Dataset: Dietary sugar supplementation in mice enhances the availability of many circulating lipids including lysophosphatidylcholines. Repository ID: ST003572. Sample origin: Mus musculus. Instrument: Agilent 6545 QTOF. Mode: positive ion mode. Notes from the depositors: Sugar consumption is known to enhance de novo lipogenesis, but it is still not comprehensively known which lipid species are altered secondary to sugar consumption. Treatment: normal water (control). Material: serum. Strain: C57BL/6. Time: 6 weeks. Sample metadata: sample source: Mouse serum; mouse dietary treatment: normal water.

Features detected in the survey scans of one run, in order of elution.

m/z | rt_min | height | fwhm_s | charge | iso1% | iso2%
562.4 | 3.93 | 6.2e2 | 21 | - | - | -
756.4 | 3.93 | 3.1e2 | 5 | - | - | -
742.4 | 3.95 | 5.5e2 | 9 | - | - | -
568.4 | 3.95 | 5.1e2 | 8 | - | - | -
478.3 | 3.95 | 3.6e2 | 5 | - | - | -
283.2 | 3.96 | 3.9e2 | 7 | - | - | -
423.3 | 3.98 | 1.1e3 | 8 | - | - | -
214.9 | 3.99 | 2.9e2 | 5 | - | - | -
482.3 | 4.00 | 1.5e3 | 8 | 1 | 25 | -
258.3 | 4.00 | 5.3e2 | 9 | - | - | -
543.3 | 4.00 | 1.3e3 | 7 | - | - | -
719.3 | 4.00 | 4.9e2 | 7 | - | - | -
444.3 | 4.00 | 4.8e2 | 4 | - | - | -
1276.7 | 4.00 | 4.1e2 | 55 | - | - | -
502.3 | 4.01 | 8.5e2 | 11 | - | - | -
916.2 | 4.02 | 3.4e2 | 4 | - | - | -
718.3 | 4.03 | 1.6e3 | 7 | - | - | -
258.3 | 4.03 | 6.1e2 | 2 | - | - | -
494.3 | 4.03 | 2.8e2 | 5 | - | - | -
239.1 | 4.05 | 4.3e2 | 8 | - | - | -
379.3 | 4.05 | 1.9e3 | 8 | 1 | 25 | -
503.3 | 4.05 | 2.9e2 | 3 | - | - | -
401.3 | 4.07 | 5.9e2 | 8 | - | - | -
524.9 | 4.07 | 4.2e2 | 8 | - | - | -
986.7 | 4.07 | 3.2e2 | 6 | - | - | -
372.3 | 4.07 | 3.2e2 | 3 | - | - | -
258.3 | 4.08 | 6.2e2 | 8 | - | - | -
760.5 | 4.08 | 3.5e2 | 19 | - | - | -
502.9 | 4.09 | 4.0e2 | 9 | - | - | -
804.5 | 4.09 | 3.6e2 | 11 | - | - | -
502.3 | 4.10 | 2.0e3 | 7 | 1 | 35 | -
474.1 | 4.10 | 4.1e2 | 6 | - | - | -
466.4 | 4.10 | 3.7e2 | 7 | - | - | -
412.9 | 4.10 | 3.2e2 | 3 | - | - | -
464.2 | 4.10 | 3.1e2 | 7 | - | - | -
548.3 | 4.13 | 8.3e2 | 8 | 1 | 38 | -
357.3 | 4.13 | 3.5e2 | 6 | - | - | -
352.3 | 4.14 | 2.0e3 | 8 | 1 | 29 | -
534.3 | 4.15 | 1.2e3 | 9 | 1 | 36 | -
422.4 | 4.15 | 5.9e2 | 6 | - | - | -
942.6 | 4.15 | 5.0e2 | 13 | - | - | -
447.2 | 4.16 | 1.1e3 | 9 | - | - | -
480.3 | 4.17 | 6.3e2 | 14 | - | - | -
412.9 | 4.17 | 3.0e2 | 4 | - | - | -
214.9 | 4.17 | 2.8e2 | 5 | - | - | -
308.3 | 4.20 | 5.0e2 | 6 | - | - | -
151.1 | 4.20 | 3.7e2 | 7 | - | - | -
480.8 | 4.20 | 5.5e2 | 6 | - | - | -
501.4 | 4.20 | 3.5e2 | 19 | - | - | -
458.3 | 4.21 | 6.3e2 | 10 | - | - | -
390.9 | 4.23 | 3.3e2 | 5 | - | - | -
588.8 | 4.23 | 3.1e2 | 9 | - | - | -
898.6 | 4.24 | 7.9e2 | 8 | - | - | -
848.5 | 4.25 | 3.1e2 | 20 | - | - | -
330.3 | 4.25 | 1.1e3 | 9 | - | - | -
247.2 | 4.26 | 6.4e2 | 7 | - | - | -
683.4 | 4.27 | 3.9e2 | 10 | - | - | -
899.6 | 4.27 | 3.9e2 | 10 | - | - | -
436.3 | 4.27 | 3.7e2 | 9 | - | - | -
716.4 | 4.28 | 3.6e2 | 13 | - | - | -
1496.6 | 4.28 | 3.2e2 | 13 | - | - | -
232.2 | 4.29 | 2.0e3 | 7 | 1 | 20 | -
854.6 | 4.30 | 9.0e2 | 11 | 1 | 66 | -
412.9 | 4.30 | 3.7e2 | 12 | - | - | -
546.4 | 4.30 | 2.0e3 | 8 | 1 | 28 | -
293.2 | 4.30 | 2.9e2 | 4 | - | - | -
184.1 | 4.31 | 3.1e2 | 2 | - | - | -
543.4 | 4.32 | 4.1e2 | 4 | - | - | -
661.4 | 4.32 | 3.6e2 | 12 | - | - | -
1342.7 | 4.32 | 2.9e2 | 7 | - | - | -
1474.7 | 4.34 | 3.3e2 | 10 | - | - | -
639.9 | 4.35 | 4.2e2 | 13 | - | - | -
1320.7 | 4.36 | 4.9e2 | 163 | - | - | -
661.9 | 4.36 | 3.9e2 | 12 | - | - | -
892.5 | 4.36 | 3.6e2 | 6 | - | - | -
543.5 | 4.37 | 8.6e2 | 3 | - | - | -
284.3 | 4.37 | 6.8e2 | 9 | - | - | -
810.6 | 4.38 | 1.5e3 | 11 | 1 | 44 | -
760.5 | 4.38 | 3.0e2 | 3 | - | - | -
732.5 | 4.39 | 4.2e2 | 5 | - | - | -
431.2 | 4.39 | 3.6e2 | 7 | - | - | -
214.9 | 4.39 | 2.9e2 | 3 | - | - | -
530.4 | 4.40 | 1.2e3 | 12 | - | - | -
748.8 | 4.41 | 1.1e3 | 29 | - | - | -
508.3 | 4.41 | 8.9e2 | 10 | 1 | 44 | -
639.4 | 4.41 | 6.8e2 | 12 | - | - | -
327.1 | 4.41 | 4.9e2 | 7 | - | - | -
456.2 | 4.41 | 4.6e2 | 7 | - | - | -
704.9 | 4.41 | 3.6e2 | 35 | - | - | -
617.9 | 4.42 | 4.9e2 | 10 | - | - | -
1496.7 | 4.43 | 3.2e2 | 5 | - | - | -
672.4 | 4.43 | 2.9e2 | 6 | - | - | -
543.5 | 4.44 | 1.2e3 | 4 | 1 | 47 | -
688.5 | 4.44 | 6.3e2 | 15 | - | - | -
326.4 | 4.44 | 9.2e2 | 11 | - | - | -
617.4 | 4.44 | 8.0e2 | 11 | - | - | -
531.4 | 4.44 | 5.1e2 | 11 | - | - | -
390.9 | 4.44 | 3.0e2 | 4 | - | - | -
766.5 | 4.47 | 1.8e3 | 11 | 1 | 44 | -
459.5 | 4.47 | 5.5e2 | 9 | - | - | -
